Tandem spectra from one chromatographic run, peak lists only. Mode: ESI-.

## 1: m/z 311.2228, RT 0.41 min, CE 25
strong (>30%): 174.955 311.224
medium (5-30%): 144.903 146.075 293.213 294.913

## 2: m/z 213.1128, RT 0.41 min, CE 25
strong (>30%): 118.923
medium (5-30%): 99.924 112.984 151.112 169.123 213.113
weak (<5%): 110.926 123.877 155.867 169.087

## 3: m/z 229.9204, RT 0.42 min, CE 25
strong (>30%): 99.925 125.872 157.862 181.897 200.851 215.846
medium (5-30%): 161.927 184.923 185.865 201.866 211.186

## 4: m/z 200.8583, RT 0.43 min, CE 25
strong (>30%): 200.858
medium (5-30%): 99.925
weak (<5%): 139.112

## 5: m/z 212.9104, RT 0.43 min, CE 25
strong (>30%): 118.923 212.910
medium (5-30%): 169.122
weak (<5%): 99.925 112.984 116.928 151.076 151.112 169.086 195.102

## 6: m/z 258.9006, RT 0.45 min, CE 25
strong (>30%): 200.858
medium (5-30%): 99.925

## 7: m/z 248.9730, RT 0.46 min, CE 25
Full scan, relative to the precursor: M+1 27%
strong (>30%): 248.973
weak (<5%): 112.984

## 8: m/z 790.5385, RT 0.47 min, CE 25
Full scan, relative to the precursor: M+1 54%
strong (>30%): 327.233 480.585 790.543
medium (5-30%): 141.931 144.895 231.957 267.854

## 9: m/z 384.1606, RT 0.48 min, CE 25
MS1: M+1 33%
strong (>30%): 99.925 118.073 227.746 301.217 314.365 358.181

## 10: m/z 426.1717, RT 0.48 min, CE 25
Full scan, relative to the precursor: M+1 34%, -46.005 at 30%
strong (>30%): 98.269 126.224 144.886 231.349 301.241

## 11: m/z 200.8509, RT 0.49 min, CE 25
strong (>30%): 99.925

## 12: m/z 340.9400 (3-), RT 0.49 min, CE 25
strong (>30%): 115.920 158.975 222.841
medium (5-30%): 75.007 111.059 130.801 146.938 275.425 297.242 321.387 835.924

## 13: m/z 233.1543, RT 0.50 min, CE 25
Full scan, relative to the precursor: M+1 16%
strong (>30%): 233.154
medium (5-30%): 159.065 188.942 228.008
weak (<5%): 97.065 99.925 110.049 116.920 145.924 177.223 180.864 189.091 200.995 227.985

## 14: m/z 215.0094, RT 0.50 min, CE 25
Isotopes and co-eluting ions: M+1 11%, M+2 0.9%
strong (>30%): 215.009
weak (<5%): 214.960 215.048 215.057 215.128

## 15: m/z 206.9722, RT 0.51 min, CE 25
strong (>30%): 162.982 206.973
medium (5-30%): 118.992
weak (<5%): 99.924 108.856 115.094 121.004 121.028 163.003 163.075 163.112

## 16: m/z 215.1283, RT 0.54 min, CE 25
strong (>30%): 215.009
weak (<5%): 214.960 215.049 215.058 215.127

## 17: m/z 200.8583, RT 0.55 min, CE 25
strong (>30%): 200.858
medium (5-30%): 99.925

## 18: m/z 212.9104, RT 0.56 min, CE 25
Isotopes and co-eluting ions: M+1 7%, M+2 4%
strong (>30%): 118.923 212.910
medium (5-30%): 169.123
weak (<5%): 99.925 151.112 169.086

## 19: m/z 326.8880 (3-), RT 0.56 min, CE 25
strong (>30%): 115.920 144.923 146.938 158.974 190.928 222.840
medium (5-30%): 76.542 87.652 98.267 169.011 200.853 219.492 283.242 330.212 579.610 716.463 928.875

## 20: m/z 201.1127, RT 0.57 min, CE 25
strong (>30%): 99.925
medium (5-30%): 201.112
weak (<5%): 100.925

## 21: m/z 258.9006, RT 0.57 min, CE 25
strong (>30%): 200.858
medium (5-30%): 99.925

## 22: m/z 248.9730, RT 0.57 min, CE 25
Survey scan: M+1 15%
strong (>30%): 248.973
weak (<5%): 112.985

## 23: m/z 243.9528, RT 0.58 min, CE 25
strong (>30%): 115.920 158.975 200.850
medium (5-30%): 99.924 116.928 185.863 199.851 201.866 203.874 215.846 217.900
weak (<5%): 199.869

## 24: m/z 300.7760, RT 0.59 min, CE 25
strong (>30%): 199.850 300.777
medium (5-30%): 200.851

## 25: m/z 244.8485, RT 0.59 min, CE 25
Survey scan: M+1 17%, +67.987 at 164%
strong (>30%): 99.925 200.859 201.849
medium (5-30%): 116.920 201.163 216.847
weak (<5%): 105.874

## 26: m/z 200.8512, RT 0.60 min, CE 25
strong (>30%): 99.925

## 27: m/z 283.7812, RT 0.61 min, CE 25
strong (>30%): 283.781
medium (5-30%): 199.850
weak (<5%): 183.049 263.964

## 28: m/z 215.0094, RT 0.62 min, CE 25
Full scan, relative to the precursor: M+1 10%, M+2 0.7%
strong (>30%): 215.009
weak (<5%): 214.960 215.048 215.058 215.128

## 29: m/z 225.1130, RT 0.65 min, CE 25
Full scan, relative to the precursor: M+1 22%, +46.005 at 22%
strong (>30%): 99.925 225.113
medium (5-30%): 144.883 148.990 181.087 181.122 181.160

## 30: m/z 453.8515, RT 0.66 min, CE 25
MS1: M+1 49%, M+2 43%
strong (>30%): 106.774 120.570 126.223 128.724 146.776 156.583 199.852 270.435 291.758

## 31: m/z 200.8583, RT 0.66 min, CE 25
strong (>30%): 200.858
medium (5-30%): 99.925

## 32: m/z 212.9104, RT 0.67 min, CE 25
strong (>30%): 118.923 212.910
medium (5-30%): 169.122
weak (<5%): 151.113 169.087 182.190

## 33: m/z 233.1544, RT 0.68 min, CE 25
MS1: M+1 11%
strong (>30%): 233.154
medium (5-30%): 159.065
weak (<5%): 116.920 188.942 230.946

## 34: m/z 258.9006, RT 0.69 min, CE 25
strong (>30%): 200.858
medium (5-30%): 99.925

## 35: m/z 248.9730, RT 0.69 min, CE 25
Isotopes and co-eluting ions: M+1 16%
strong (>30%): 248.973
weak (<5%): 248.911 249.035 249.149

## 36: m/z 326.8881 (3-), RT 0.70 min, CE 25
strong (>30%): 115.920 144.922 158.974 222.840
medium (5-30%): 79.914 91.799 98.261 100.182 100.932 131.833 200.857 229.512 283.243 301.217 371.150 408.627 418.162 519.229

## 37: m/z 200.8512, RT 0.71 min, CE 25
strong (>30%): 99.925

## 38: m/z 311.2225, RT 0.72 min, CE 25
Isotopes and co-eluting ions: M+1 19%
strong (>30%): 174.955 311.225
medium (5-30%): 115.919 220.781 251.884 293.210 301.210

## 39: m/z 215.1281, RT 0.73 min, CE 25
strong (>30%): 215.009
weak (<5%): 214.961 215.048 215.058 215.128

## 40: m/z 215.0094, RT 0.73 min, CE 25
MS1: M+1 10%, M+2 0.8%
strong (>30%): 215.009
weak (<5%): 214.961 215.048 215.058 215.129

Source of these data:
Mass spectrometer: Thermo Q Exactive Plus Orbitrap
Method: negative mode, reversed phase C18
Run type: pooled QC
Sample: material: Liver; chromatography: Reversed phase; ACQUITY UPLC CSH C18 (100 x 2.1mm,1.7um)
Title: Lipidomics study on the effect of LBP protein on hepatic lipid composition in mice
